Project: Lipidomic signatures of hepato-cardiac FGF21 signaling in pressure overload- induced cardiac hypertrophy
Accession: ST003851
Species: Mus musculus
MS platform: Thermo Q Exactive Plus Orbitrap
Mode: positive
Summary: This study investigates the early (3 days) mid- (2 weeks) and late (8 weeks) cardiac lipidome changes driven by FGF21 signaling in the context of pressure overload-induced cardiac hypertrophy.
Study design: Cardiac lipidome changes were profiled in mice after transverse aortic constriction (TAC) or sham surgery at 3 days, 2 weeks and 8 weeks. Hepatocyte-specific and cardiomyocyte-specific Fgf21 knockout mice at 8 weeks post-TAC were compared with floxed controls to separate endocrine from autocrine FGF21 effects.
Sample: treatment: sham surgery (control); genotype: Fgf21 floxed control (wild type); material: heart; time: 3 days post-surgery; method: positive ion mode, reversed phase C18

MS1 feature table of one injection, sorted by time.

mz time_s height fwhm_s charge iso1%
372.2220 528 8.1e4 24 - -
284.1696 528 6.9e4 10 - -
822.5999 530 9.8e5 16 1 51
844.0783 530 4.7e5 10 2 78
563.0556 530 2.9e5 11 3 116
759.8962 530 1.5e5 16 - -
877.6611 530 1.4e5 12 - -
714.4997 530 1.3e5 9 - -
482.4044 530 1.2e5 23 - -
818.5709 530 1.1e5 9 - -
185.9830 530 9.2e4 22 - -
1170.3374 530 9.0e4 7 - -
179.1063 530 7.3e4 19 - -
376.2321 530 7.2e4 17 - -
730.5386 531 1.0e6 11 1 54
798.5404 531 4.9e5 16 1 44
190.2676 531 1.9e5 12 - -
864.5740 531 1.8e5 12 - -
1151.3621 531 1.3e5 7 1 81
745.5574 531 1.1e5 9 - -
199.2088 531 7.2e4 14 - -
1491.1132 531 6.8e4 6 - -
190.2702 532 4.4e5 12 - -
804.6225 532 3.5e5 15 - -
771.5716 532 2.4e5 8 - -
1168.8301 532 1.8e5 7 2 104
1162.3544 532 1.6e5 7 2 113
783.0640 532 1.3e5 11 - -
863.5058 532 1.3e5 14 - -
789.5439 532 1.3e5 7 - -
660.4881 532 1.1e5 27 - -
267.1584 532 9.5e4 15 - -
258.2785 532 9.0e4 19 - -
270.3148 532 8.7e4 27 - -
164.1067 532 6.9e4 11 - -
706.5745 533 9.0e5 18 1 47
798.5989 533 6.8e5 15 1 52
780.5876 533 6.5e5 14 1 59
760.3363 533 1.5e5 9 - -
760.8972 533 1.3e5 8 - -
761.2714 534 1.9e5 15 1 53
195.1223 534 1.7e5 11 - -
886.6302 534 1.5e5 8 - -
759.5592 534 1.1e5 5 - -
636.9724 534 1.1e5 9 - -
222.1120 534 8.9e4 24 - -
820.5842 536 1.4e6 13 1 47
818.6372 536 1.2e6 19 1 53
1487.1197 536 1.8e5 13 - -
522.5966 536 1.6e5 9 - -
175.1226 536 1.3e5 25 - -
152.0703 536 1.3e5 30 - -
394.3519 536 7.0e4 22 - -
520.5081 536 1.6e6 9 1 37
368.4241 536 2.5e5 37 - -
836.5425 536 1.9e5 7 - -
399.2496 536 1.6e5 10 - -
240.2428 536 1.6e5 31 - -
746.5704 536 1.4e5 10 - -
625.6234 536 8.2e4 5 - -
621.5237 536 7.3e4 8 - -
783.6362 538 1.4e6 14 1 51
805.6232 538 1.8e5 14 - -
297.2417 538 8.7e4 26 - -
181.1218 538 7.5e4 7 - -
750.5594 539 9.2e5 11 1 44
708.5560 539 3.9e5 9 - -
194.0798 539 3.0e5 12 - -
150.1275 539 2.5e5 74 - -
708.5118 539 2.3e5 10 1 52
820.6187 540 1.3e6 10 1 55
768.5528 540 1.1e6 9 1 48
759.6328 540 8.0e5 9 - -
756.5929 540 2.0e5 9 - -
758.5709 541 1.6e6 12 1 40
806.6050 541 8.1e5 10 1 67
651.5069 541 5.5e5 10 - -
879.6351 541 4.5e5 13 - -
415.2107 541 2.5e5 15 - -
196.2482 541 2.1e5 8 - -
868.6519 543 1.3e6 25 1 61
779.5791 543 5.2e5 12 - -
830.5661 543 3.5e5 10 1 48
652.4906 543 3.4e5 12 - -
732.5567 543 3.3e5 9 - -
818.6024 545 1.5e6 14 - -
200.5020 545 4.5e5 9 - -
202.7745 545 4.5e5 9 - -
907.6893 545 4.2e5 12 1 85
894.6573 545 3.1e5 14 - -
893.6516 545 3.1e5 12 - -
811.3513 545 3.0e5 14 - -
793.2785 545 2.9e5 14 - -
200.6246 545 2.2e5 7 - -
200.6286 545 1.6e5 7 - -
893.6724 546 2.0e6 14 1 53
200.3719 546 5.8e5 10 - -
880.6389 546 2.7e5 14 - -
202.7723 546 2.4e5 12 - -
200.6205 546 1.6e5 10 - -
440.3574 546 1.5e5 12 - -
652.5069 547 9.5e5 8 1 35
200.3746 547 8.8e5 12 - -
200.4978 547 6.0e5 12 - -
198.2632 547 5.3e5 10 - -
790.6152 547 4.7e5 13 - -
200.4994 547 3.7e5 9 - -
775.5467 547 3.6e5 18 - -
653.5055 547 3.3e5 14 - -
200.4954 547 3.1e5 12 - -
198.2607 547 2.9e5 13 - -
200.6227 547 2.0e5 12 - -
778.5760 548 9.7e5 13 - -
791.8198 548 3.6e5 11 - -
732.5897 548 3.4e5 16 1 64
809.8430 548 3.3e5 11 - -
789.5641 548 3.2e5 14 - -
854.6354 548 1.9e5 17 - -
153.0696 548 1.6e5 10 - -
815.5369 549 5.3e5 31 - -
868.6327 549 2.7e5 13 - -
652.5164 550 5.4e5 14 1 62
579.5341 550 3.3e5 9 - -
785.5899 550 2.9e5 23 - -
788.5596 550 2.9e5 18 - -
205.8611 550 1.4e5 7 - -
846.6342 551 4.6e5 9 1 58
203.5337 551 1.5e5 5 - -
175.1227 551 1.4e5 24 - -
809.6541 552 7.4e5 8 - -
702.5434 553 1.1e6 8 1 43
790.5600 553 8.6e5 15 1 51
777.5635 553 6.4e5 10 - -
606.5531 553 5.0e5 13 - -
753.5521 553 1.4e5 11 - -
176.1278 553 9.6e4 18 - -
776.5602 555 7.9e5 12 - -
171.1488 555 5.4e5 11 - -
749.7311 555 2.4e5 9 - -
747.7203 555 2.2e5 8 - -
172.1887 555 1.3e5 302 - -
170.0961 555 1.0e5 65 - -
692.5227 556 1.0e6 10 1 42
738.5436 556 3.9e5 11 1 56
748.7260 556 2.7e5 9 - -
487.5058 556 7.4e4 12 - -
378.2478 556 6.7e4 10 - -
605.5498 557 1.2e6 13 - -
795.5939 557 2.2e5 10 - -
607.5566 557 1.3e5 12 - -
211.1326 557 8.1e4 246 - -
256.2629 557 7.8e4 33 - -
814.5336 558 9.3e5 32 - -
171.1489 558 6.2e5 16 - -
708.5560 558 5.7e5 10 1 53
772.5252 558 1.2e5 17 - -
284.2061 558 6.6e4 9 - -
658.5404 560 1.3e6 12 1 45
858.5965 560 1.2e6 13 1 62
833.5857 560 4.9e5 20 - -
821.5873 560 3.3e5 9 - -
874.5699 560 1.8e5 11 - -
180.1379 560 1.4e5 33 - -
337.2729 560 1.2e5 15 - -
564.5345 561 1.0e6 9 1 48
862.6304 561 8.0e5 15 1 66
546.5241 561 5.8e5 9 1 41
164.1431 561 4.3e5 32 - -
895.6745 561 4.1e5 26 1 35
832.5632 561 3.5e5 12 1 63
745.6214 561 2.9e5 16 - -
195.1223 561 1.4e5 7 - -
816.5405 561 1.3e5 13 - -
629.4512 561 1.2e5 24 - -
862.6104 561 1.1e5 18 - -
651.6396 561 1.0e5 6 - -
355.2832 561 7.8e4 228 - -
906.6679 561 6.7e4 7 - -
764.5590 562 3.8e5 8 1 51
856.5809 562 3.2e5 12 1 50
756.5909 562 3.2e5 13 - -
892.6528 562 1.8e5 12 - -
472.0887 562 1.1e5 19 - -
870.5963 562 9.7e4 9 - -
702.5802 562 9.1e4 12 - -
332.2061 562 8.5e4 18 - -
894.6456 562 7.9e4 11 - -
502.3156 562 7.8e4 18 - -
641.5136 562 7.8e4 7 - -
665.6555 562 7.5e4 6 - -
462.3053 562 7.1e4 12 - -
392.2636 562 6.7e4 15 - -
171.1853 563 9.3e5 21 - -
728.6037 563 1.6e5 8 1 64
628.7821 563 1.3e5 24 - -
746.5694 563 1.2e5 19 - -
182.1901 563 6.7e4 13 - -
832.5818 564 9.4e5 21 - -
608.5245 564 4.1e5 9 1 56
782.6070 564 1.7e5 12 1 56
755.6041 564 1.2e5 7 - -
729.5633 565 1.1e5 9 - -
376.2322 565 7.3e4 18 - -
471.8383 566 6.6e4 14 - -
748.5854 567 1.2e6 19 1 47
169.1696 567 8.4e5 20 - -
789.5915 567 5.0e5 4 - -
876.6583 567 1.9e5 19 1 50
856.6841 567 1.4e5 13 - -
856.5617 567 1.1e5 12 - -
840.5867 568 4.3e5 15 1 64
584.4732 568 7.2e4 11 - -
629.1168 569 2.0e5 17 - -
798.0914 569 1.4e5 10 - -
808.6195 569 1.4e5 18 1 76
721.5487 569 1.3e5 10 - -
1217.8812 569 1.1e5 4 - -
195.1377 569 9.8e4 58 - -
242.2585 569 8.5e4 28 - -
903.6775 569 8.0e4 20 - -
251.1847 569 6.6e4 27 - -
794.6039 570 1.7e6 13 1 62
780.5554 570 4.7e5 11 1 43
809.0802 570 1.7e5 11 - -
329.0044 570 1.0e5 21 - -
857.6884 570 9.6e4 12 - -
728.5494 570 7.8e4 16 - -
502.3729 570 7.6e4 16 - -
169.1696 570 9.4e5 10 - -
195.1223 570 1.8e5 6 - -
196.7739 570 1.8e5 10 - -
1202.3826 570 1.7e5 9 1 32
240.2429 570 1.6e5 64 - -
815.0601 570 1.5e5 11 2 74
876.5704 570 1.4e5 13 - -
889.5247 570 1.3e5 15 - -
919.7091 570 1.3e5 20 - -
607.3762 570 1.3e5 11 - -
802.5709 570 1.1e5 12 - -
787.3200 570 1.1e5 12 - -
757.5551 570 1.0e5 33 - -
196.7712 570 7.9e4 8 - -
1207.8533 571 1.2e5 8 2 152
590.4257 571 1.1e5 13 - -
942.6682 571 1.0e5 18 2 108
842.5902 571 9.6e4 14 - -
1202.8828 571 9.3e4 8 - -
172.1523 571 8.5e4 233 - -
735.6280 571 8.4e4 14 - -
805.5976 571 7.3e4 9 - -
416.2483 571 7.0e4 18 - -
824.5558 573 4.7e5 15 1 54
212.2118 573 1.8e5 254 - -
667.5290 573 1.3e5 11 1 59
785.8693 573 9.7e4 7 - -
600.4677 573 7.3e4 18 - -
844.6525 573 1.5e6 21 1 53
830.6370 573 2.7e5 23 1 58
740.5206 573 1.8e5 13 1 52
1201.3776 573 1.8e5 9 2 118
1384.9733 573 1.4e5 7 1 98
152.0618 573 1.3e5 11 - -
1450.0482 573 9.7e4 8 - -
326.3774 573 8.9e4 33 - -
183.0778 573 8.2e4 21 - -
182.1900 573 8.1e4 7 - -
495.2312 573 6.8e4 12 - -
821.5881 573 6.6e4 7 - -
778.5546 575 1.5e6 10 1 49
1342.9247 575 8.8e5 7 1 98
694.4954 575 6.9e5 10 1 52
1370.9567 575 4.8e5 7 1 108
607.3907 575 2.1e5 11 1 44
251.0461 575 1.7e5 11 - -
577.5185 575 1.6e5 17 - -
701.4097 575 1.3e5 7 - -
1413.0013 575 9.9e4 4 1 95
607.3636 575 8.0e4 9 - -
1471.0242 575 7.8e4 4 1 109
685.4345 576 6.4e5 9 1 54
792.6011 576 4.3e5 9 1 71
327.0772 576 4.2e5 9 1 19
1325.8980 576 1.4e5 8 1 112
233.0357 576 1.0e5 11 - -
153.0696 576 9.3e4 11 - -
689.5110 576 8.0e4 4 - -
164.1067 576 7.2e4 29 - -
763.5617 576 6.7e4 7 - -
171.1852 577 8.7e5 15 - -
712.5883 577 1.1e5 8 1 56
797.5664 577 1.0e5 12 - -
158.0962 577 7.3e4 30 - -
168.0566 577 7.1e4 7 - -
1430.9971 579 1.0e5 7 1 72
198.1486 579 8.9e4 230 - -
595.6640 579 7.8e4 12 - -
738.5447 580 1.2e6 14 1 41
844.6354 581 1.4e5 30 - -
170.1730 581 1.3e5 70 - -
329.0045 582 7.5e4 41 - -
165.0907 582 7.3e4 30 - -
1486.0796 583 1.7e5 7 1 64
825.4701 583 1.1e5 15 - -
732.5897 583 1.1e5 16 - -
194.3740 583 1.0e5 8 - -
184.0731 584 1.5e6 11 - -
537.5349 584 6.0e5 80 1 36
830.5677 584 2.8e5 23 - -
564.5348 584 1.8e5 10 1 32
791.5767 584 1.8e5 21 - -
195.1224 584 1.7e5 14 - -
714.5441 584 1.6e5 12 - -
742.5738 584 1.5e5 18 - -
732.6086 584 1.4e5 19 - -
546.5237 584 1.2e5 7 - -
783.6349 584 8.9e4 10 - -
328.1961 584 8.6e4 236 - -
769.2490 584 7.9e4 6 - -
1062.7910 584 7.4e4 6 - -
612.5559 584 6.7e4 8 - -
792.5867 585 4.5e5 15 1 49
784.5842 585 3.2e5 16 - -
531.8997 585 1.8e5 5 2 57
860.6133 585 8.7e4 17 - -
801.6153 585 8.6e4 7 - -
704.5153 585 8.5e4 34 - -
205.0856 585 7.4e4 11 - -
267.1586 585 7.3e4 211 - -
828.6284 585 7.1e4 6 - -
855.6571 586 1.4e6 11 1 51
869.6728 586 9.7e5 12 - -
631.5657 586 1.9e5 11 1 41
826.6057 586 1.7e5 13 - -
869.6528 586 1.7e5 16 - -
807.5122 586 1.2e5 15 - -
841.6417 586 1.0e5 12 - -
798.5973 586 9.3e4 15 - -
767.8511 586 9.1e4 8 - -
542.5652 586 6.6e4 15 - -
764.5606 587 9.3e5 9 1 39
835.5867 587 7.8e5 16 - -
790.5732 587 4.0e5 18 - -
776.6172 587 2.3e5 8 1 56
855.6383 587 2.3e5 11 - -
628.5034 587 1.4e5 6 - -
192.2628 587 1.3e5 7 - -
789.5448 587 1.1e5 8 - -
703.5753 587 9.7e4 15 - -
771.6209 587 8.7e4 7 - -
372.2221 587 8.4e4 59 - -
269.2106 587 7.5e4 205 - -
237.1480 587 7.1e4 14 - -
758.6063 588 2.5e5 18 - -
785.5859 588 1.7e5 11 - -
893.6565 588 1.2e5 30 - -
883.6881 588 1.0e5 9 - -
162.1275 588 7.8e4 242 - -
743.5802 588 7.8e4 7 - -
790.5343 588 1.9e6 23 1 47
771.6375 588 7.1e5 12 1 61
906.6691 588 4.9e5 15 1 59
870.6759 588 4.6e5 12 1 39
806.5085 588 1.9e5 18 - -
874.6324 588 1.7e5 12 1 51
839.6267 588 1.5e5 9 - -
638.6083 588 1.4e5 15 - -
827.6098 588 1.2e5 9 - -
773.5676 588 1.2e5 10 - -
627.5008 588 1.0e5 16 - -
751.5482 588 1.0e5 3 - -
300.1440 588 8.6e4 220 - -
193.1221 588 7.7e4 229 - -
378.2115 588 7.2e4 21 - -
777.6456 589 2.7e5 13 1 60
778.5641 589 2.6e5 13 - -
1486.1201 589 1.7e5 9 1 103
156.1381 589 1.0e5 329 - -
737.5792 589 8.5e4 14 - -
567.7283 589 8.2e4 16 3 109
749.6365 589 7.5e4 8 - -
603.5340 590 6.6e4 11 - -
653.5506 592 2.1e5 11 1 47
668.6188 592 1.6e5 13 1 55
759.6086 592 1.1e5 17 - -
540.5346 593 2.7e5 9 - -
895.6896 593 1.1e5 11 - -
892.6524 595 2.3e5 22 - -
881.6730 595 1.8e5 11 1 52
822.5983 595 1.2e5 21 - -
161.1070 595 1.2e5 66 - -
408.2586 595 6.9e4 24 - -
785.6551 595 6.7e4 10 - -
816.5516 596 7.2e5 10 1 50
870.5977 596 4.2e5 17 1 54
608.5250 596 1.8e5 13 1 36
662.5718 599 9.1e5 10 1 48
169.1697 599 8.9e5 277 - -
617.5140 599 6.0e5 9 1 39
676.5875 599 4.0e5 10 1 51
337.2730 599 3.8e5 9 1 25
